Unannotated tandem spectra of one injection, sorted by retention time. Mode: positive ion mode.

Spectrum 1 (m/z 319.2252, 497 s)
     mass    I(rel)
-------------------
  145.105       6.4
  161.135       6.9
  180.028      14.6
  203.183       6.6
  205.030       6.4
  215.040       6.9
  246.175       6.2
  307.168       8.6
  317.202       6.6
  319.220     100.0

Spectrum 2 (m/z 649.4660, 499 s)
     mass    I(rel)
-------------------
   81.067       1.7
  155.013       1.1
  314.254       1.3
  335.218       2.0
  337.237       1.3
  350.165       1.2
  631.138       1.2
  647.392       1.2
  647.454       1.3
  649.464     100.0

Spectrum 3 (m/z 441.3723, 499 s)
     mass    I(rel)
-------------------
   81.068      24.0
   95.083      34.4
  135.114      18.8
  149.131      26.3
  159.118      33.5
  203.176      18.8
  219.169      43.9
  423.358      44.8
  439.355      36.1
  441.367     100.0

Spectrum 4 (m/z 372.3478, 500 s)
     mass    I(rel)
-------------------
   88.074       5.0
  280.299       1.9
  292.302       1.4
  298.307       2.2
  310.310      14.4
  311.317       2.1
  328.321      31.8
  329.321       4.1
  341.216       1.2
  372.348     100.0

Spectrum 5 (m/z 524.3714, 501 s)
     mass    I(rel)
-------------------
  184.073     100.0
  185.078       6.6
  339.288       2.3
  341.308       6.9
  506.344       2.7
  507.364       2.1
  521.288       3.2
  522.322       2.3
  524.372      60.9

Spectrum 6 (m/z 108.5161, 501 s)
     mass    I(rel)
-------------------
   77.998      41.3
   87.003     100.0
   95.010      19.3
   95.991      18.7
   96.008      70.0
  105.014      18.7

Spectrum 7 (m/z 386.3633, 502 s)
     mass    I(rel)
-------------------
  130.120       6.9
  133.103       6.4
  135.117       6.0
  252.261       5.8
  282.278      26.6
  283.280      14.5
  300.292      53.8
  301.296       6.0
  368.319       7.4
  386.364     100.0

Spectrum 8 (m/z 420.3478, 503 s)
     mass    I(rel)
-------------------
  105.069       5.7
  164.105      10.1
  282.280      24.0
  295.123       6.3
  300.291      22.5
  353.199       5.1
  397.232       6.2
  403.357       9.2
  418.240       5.4
  420.348     100.0

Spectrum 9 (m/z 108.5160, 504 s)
     mass    I(rel)
-------------------
   87.002      44.8
   96.009     100.0
   98.012      40.3

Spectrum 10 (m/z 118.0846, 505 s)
     mass    I(rel)
-------------------
   96.508       3.9
  118.084     100.0

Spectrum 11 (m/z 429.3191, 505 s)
     mass    I(rel)
-------------------
  115.035       6.5
  119.083       4.1
  121.097       4.1
  203.123       4.9
  279.142       4.3
  303.196       5.4
  386.293       4.3
  409.364       5.1
  427.359      16.3
  429.318     100.0

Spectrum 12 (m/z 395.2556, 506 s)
     mass    I(rel)
-------------------
  134.044      23.4
  155.008      28.0
  157.010      13.8
  183.041     100.0
  245.229      12.3
  263.236      12.8
  350.342      17.2
  393.293      13.3
  393.346       9.9
  395.253      16.9

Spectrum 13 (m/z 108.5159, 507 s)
     mass    I(rel)
-------------------
   86.002      17.5
   87.002     100.0
   96.005      36.8

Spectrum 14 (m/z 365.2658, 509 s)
     mass    I(rel)
-------------------
  123.045       9.9
  137.061       6.9
  149.061      12.9
  304.227       6.2
  314.682       6.4
  345.274       9.4
  345.323       7.9
  363.247      72.1
  363.300       5.8
  365.266     100.0

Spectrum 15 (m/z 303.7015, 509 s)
     mass    I(rel)
-------------------
   97.992      10.8
  201.164      19.2
  233.157      12.5
  251.169      12.6
  260.170      12.3
  279.156      10.2
  281.184      11.6
  292.193     100.0
  292.695      37.7
  293.192      24.1

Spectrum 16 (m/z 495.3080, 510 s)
     mass    I(rel)
-------------------
   95.083       8.5
   98.982      22.2
  155.010     100.0
  156.010       7.3
  173.019      40.9
  229.046      43.9
  247.057       8.1
  327.293      14.7
  421.272       8.5
  495.310      78.9

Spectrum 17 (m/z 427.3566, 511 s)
     mass    I(rel)
-------------------
  149.094      17.8
  151.074      44.4
  175.144      20.4
  177.162      36.9
  189.164      21.8
  339.221      32.9
  357.232      31.2
  358.237      17.9
  409.345      49.5
  427.358     100.0

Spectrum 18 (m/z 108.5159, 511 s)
     mass    I(rel)
-------------------
   87.002      59.3
   96.006      28.7
   96.029      10.7
   98.510     100.0
  106.536      10.0

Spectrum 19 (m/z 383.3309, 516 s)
     mass    I(rel)
-------------------
  163.149      53.5
  175.147      12.5
  177.166      13.6
  189.163      16.5
  201.161      13.8
  203.180      15.6
  215.181      13.3
  244.133      29.7
  365.324      23.6
  383.333     100.0

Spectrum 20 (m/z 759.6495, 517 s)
     mass    I(rel)
-------------------
  135.115       6.6
  177.166       6.9
  184.074       8.7
  189.164      10.2
  221.190       6.3
  283.265      40.4
  423.362      26.3
  424.369      11.2
  441.373     100.0
  442.375      25.9

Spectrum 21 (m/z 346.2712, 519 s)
     mass    I(rel)
-------------------
  266.286      49.4
  284.298      19.4
  285.297      10.8
  293.209      22.4
  308.263      13.0
  326.304     100.0
  327.311      24.6
  328.303      10.8
  344.314      55.2
  346.272      52.6

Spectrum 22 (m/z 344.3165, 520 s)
     mass    I(rel)
-------------------
   95.083      12.1
  254.287      14.2
  266.284      32.0
  284.292      37.3
  285.298      12.1
  308.294      26.3
  326.306     100.0
  327.308      23.0
  342.331      20.5
  344.318      53.1

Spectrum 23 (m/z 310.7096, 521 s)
     mass    I(rel)
-------------------
   97.988      16.6
  149.131      16.1
  231.157      20.4
  240.166      68.1
  249.173      24.7
  292.264      30.7
  299.201     100.0
  299.702      55.2
  308.203      16.3
  308.707      25.4

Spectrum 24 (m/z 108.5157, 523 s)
     mass    I(rel)
-------------------
   77.995      31.1
   82.992      17.7
   87.002     100.0
   96.006      38.4
   99.946      16.5

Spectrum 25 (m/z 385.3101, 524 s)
     mass    I(rel)
-------------------
   98.982      10.7
  135.119      14.3
  171.115      11.0
  211.152      10.4
  275.202       9.8
  310.280      16.4
  338.340      14.9
  339.266      19.6
  383.327      17.9
  385.311     100.0

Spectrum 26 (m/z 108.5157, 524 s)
     mass    I(rel)
-------------------
   77.998      59.7
   87.002     100.0
   96.007      91.2
   98.075      31.6
   99.010      66.7

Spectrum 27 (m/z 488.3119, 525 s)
     mass    I(rel)
-------------------
  176.994      21.6
  220.031       5.0
  260.140       5.2
  313.275       4.9
  444.314       9.6
  445.268      42.1
  446.276       8.3
  461.235       5.8
  486.421       5.0
  488.315     100.0

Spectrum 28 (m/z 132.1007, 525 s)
     mass    I(rel)
-------------------
   86.094      83.2
   90.896       4.0
  114.092       5.9
  121.022       5.0
  121.966      14.7
  132.101     100.0

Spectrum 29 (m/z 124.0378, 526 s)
     mass    I(rel)
-------------------
   83.056       6.3
   84.041       8.4
  107.059       5.1
  113.966       7.2
  124.038     100.0

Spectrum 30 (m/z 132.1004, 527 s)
     mass    I(rel)
-------------------
   86.095      64.8
   91.050       7.2
  103.947       5.4
  115.925       4.6
  115.964      16.7
  121.021       7.5
  121.964      41.4
  132.102     100.0

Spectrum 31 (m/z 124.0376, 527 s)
     mass    I(rel)
-------------------
   95.059       5.4
  105.935       2.8
  113.961       5.6
  116.973       3.7
  124.037     100.0

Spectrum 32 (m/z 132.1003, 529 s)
     mass    I(rel)
-------------------
   80.005       6.7
   86.094      43.8
   93.017       6.1
   97.008       8.1
  106.004       5.1
  111.024       7.1
  112.018       7.5
  113.960      12.6
  121.966      21.2
  132.101     100.0

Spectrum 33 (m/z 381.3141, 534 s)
     mass    I(rel)
-------------------
   95.081      16.7
  107.089      12.8
  149.132      19.7
  163.147      15.3
  176.159      11.8
  233.189      11.6
  245.187      12.8
  356.224      12.5
  363.299      17.9
  381.316     100.0

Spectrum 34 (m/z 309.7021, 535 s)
     mass    I(rel)
-------------------
  135.116       8.4
  239.155      26.9
  248.161       8.8
  286.690      17.2
  295.691      15.7
  298.194     100.0
  298.697      22.1
  299.194       8.9
  307.200      22.9
  307.700      13.0

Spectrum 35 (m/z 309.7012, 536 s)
     mass    I(rel)
-------------------
  230.151      16.4
  239.155      37.7
  248.163      15.9
  286.688      23.5
  287.184      13.7
  298.195     100.0
  298.693      13.0
  299.194      19.6
  307.191      12.9
  307.701      15.9

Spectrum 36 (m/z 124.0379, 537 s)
     mass    I(rel)
-------------------
   84.954       4.9
   90.948       7.0
   99.948       6.2
  107.060       6.2
  113.960       5.1
  116.969       7.0
  118.033       8.9
  124.035     100.0

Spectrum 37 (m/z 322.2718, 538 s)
     mass    I(rel)
-------------------
  113.983       7.5
  187.143      13.4
  189.061       7.5
  272.177       9.5
  280.114       8.3
  289.690       9.7
  292.198      20.2
  292.691       7.5
  302.199       7.8
  322.276     100.0

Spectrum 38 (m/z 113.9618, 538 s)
     mass    I(rel)
-------------------
   74.934       5.9
   83.058      16.3
   90.999      33.2
  100.939      17.8
  101.003      14.9
  104.010      34.6
  108.956      26.2
  113.962     100.0

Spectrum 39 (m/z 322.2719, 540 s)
     mass    I(rel)
-------------------
  151.111       5.6
  272.182       5.4
  277.176       5.9
  279.230       6.1
  280.689       8.0
  282.101       5.9
  292.195      19.1
  292.708       7.8
  311.669       9.9
  322.273     100.0

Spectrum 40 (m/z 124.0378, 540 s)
     mass    I(rel)
-------------------
  113.955       9.7
  115.963       6.6
  124.037     100.0

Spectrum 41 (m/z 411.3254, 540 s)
     mass    I(rel)
-------------------
   98.983       5.8
  147.117       7.6
  155.011      21.9
  183.041      39.6
  203.144      15.2
  217.164       8.8
  231.175       4.5
  351.229       4.7
  409.369       8.0
  411.323     100.0

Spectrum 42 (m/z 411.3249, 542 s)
     mass    I(rel)
-------------------
   83.083       7.1
   98.983       5.4
  155.008      22.4
  183.045      31.1
  203.174       4.8
  283.268       4.5
  371.259       4.5
  409.226      11.2
  409.275      13.1
  411.325     100.0

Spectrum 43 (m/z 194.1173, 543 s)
     mass    I(rel)
-------------------
  107.956      25.3
  135.046      25.3
  136.046       4.4
  145.961       6.6
  152.944      12.5
  153.952      12.8
  162.067       9.4
  171.957      20.6
  187.972       7.8
  194.120     100.0

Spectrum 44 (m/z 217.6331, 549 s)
     mass    I(rel)
-------------------
   81.067      10.1
   82.978       8.6
  130.999      56.2
  135.117       8.6
  149.009      63.7
  167.022      20.5
  194.139       8.6
  197.121      32.4
  197.229      10.1
  206.126     100.0

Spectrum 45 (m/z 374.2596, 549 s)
     mass    I(rel)
-------------------
   83.083       8.3
  131.001      21.9
  149.012      17.3
  167.022      12.2
  263.232      10.0
  264.239       7.2
  319.196      14.5
  337.206      19.2
  352.132       6.8
  374.260     100.0

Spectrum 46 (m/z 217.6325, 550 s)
     mass    I(rel)
-------------------
   81.065      11.7
  109.101       9.9
  130.999      57.1
  149.010      47.5
  167.020      28.4
  183.118       9.6
  197.120      59.2
  202.234      11.3
  206.125     100.0
  215.126      11.7

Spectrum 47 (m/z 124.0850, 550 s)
     mass    I(rel)
-------------------
  116.971       6.0
  124.086     100.0

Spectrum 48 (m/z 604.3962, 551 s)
     mass    I(rel)
-------------------
  198.054      12.4
  216.012       3.7
  216.063     100.0
  217.068       6.4
  330.125       2.6
  335.167       3.1
  389.349       4.4
  393.220       3.7
  418.302       2.5
  604.404      10.9

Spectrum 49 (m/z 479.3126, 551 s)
     mass    I(rel)
-------------------
  133.082       4.7
  135.086       5.2
  283.181       5.9
  308.328      12.9
  326.342       5.1
  340.242       5.6
  395.262       6.5
  437.334       4.6
  477.334       5.4
  479.314     100.0

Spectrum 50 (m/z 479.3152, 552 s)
     mass    I(rel)
-------------------
  118.034       4.7
  252.146       5.7
  283.170       6.5
  308.326      11.5
  309.339       6.6
  327.206       5.9
  353.147       5.4
  423.354       5.1
  439.362       4.3
  479.315     100.0

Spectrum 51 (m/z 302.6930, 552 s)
     mass    I(rel)
-------------------
   81.067      21.9
  193.106      17.7
  250.159      22.3
  280.181      31.6
  288.685      90.2
  291.185     100.0
  291.689      44.2
  300.190      91.7
  300.694      54.9
  300.988      18.1

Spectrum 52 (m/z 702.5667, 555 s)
     mass    I(rel)
-------------------
  184.073      24.8
  185.077       2.4
  348.287     100.0
  349.247       2.9
  349.289      20.2
  377.208       2.4
  377.265      53.6
  378.269      12.4

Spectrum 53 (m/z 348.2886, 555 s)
     mass    I(rel)
-------------------
  140.041       3.8
  151.093       8.5
  157.049       4.8
  167.023       7.7
  319.191       5.2
  333.279       4.9
  337.205      21.0
  338.215       4.0
  346.330       4.9
  348.287     100.0

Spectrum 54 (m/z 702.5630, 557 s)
     mass    I(rel)
-------------------
  184.073      21.2
  348.287     100.0
  349.291      21.7
  350.291       2.1
  377.265      51.9
  378.270      13.8

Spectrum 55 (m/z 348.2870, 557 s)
     mass    I(rel)
-------------------
  167.023       4.2
  233.089       3.9
  261.217       3.4
  293.150       3.1
  304.230       3.0
  319.187       4.5
  337.204      20.9
  341.173       4.7
  346.350       3.1
  348.289     100.0

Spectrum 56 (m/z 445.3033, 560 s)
     mass    I(rel)
-------------------
  135.113       4.6
  155.013       4.2
  183.040       8.7
  201.051       6.3
  247.247       3.9
  248.241       3.9
  431.271       5.8
  443.295       5.3
  443.335      22.1
  445.303     100.0

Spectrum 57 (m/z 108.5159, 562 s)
     mass    I(rel)
-------------------
   77.997      24.8
   86.984      22.9
   87.001      29.3
   89.007      25.7
   96.007     100.0
   96.022      37.6
   98.014      21.1

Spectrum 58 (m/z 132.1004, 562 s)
     mass    I(rel)
-------------------
   78.988      12.7
   86.096      14.6
   88.044       8.5
   88.112       6.2
   97.008      14.2
   99.001       9.6
  103.945       6.9
  109.016      11.2
  121.965      20.4
  132.100     100.0

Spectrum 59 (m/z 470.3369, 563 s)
     mass    I(rel)
-------------------
  155.009      12.9
  321.276      29.5
  322.280      23.8
  328.226       9.5
  368.359      17.7
  451.351      13.4
  456.277      10.9
  468.314      17.5
  468.438      34.7
  470.340     100.0

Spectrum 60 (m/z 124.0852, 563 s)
     mass    I(rel)
-------------------
   80.050      12.1
  113.964       7.1
  120.967       5.3
  124.086     100.0

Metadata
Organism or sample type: Mus musculus
Instrument: maXis
Preparation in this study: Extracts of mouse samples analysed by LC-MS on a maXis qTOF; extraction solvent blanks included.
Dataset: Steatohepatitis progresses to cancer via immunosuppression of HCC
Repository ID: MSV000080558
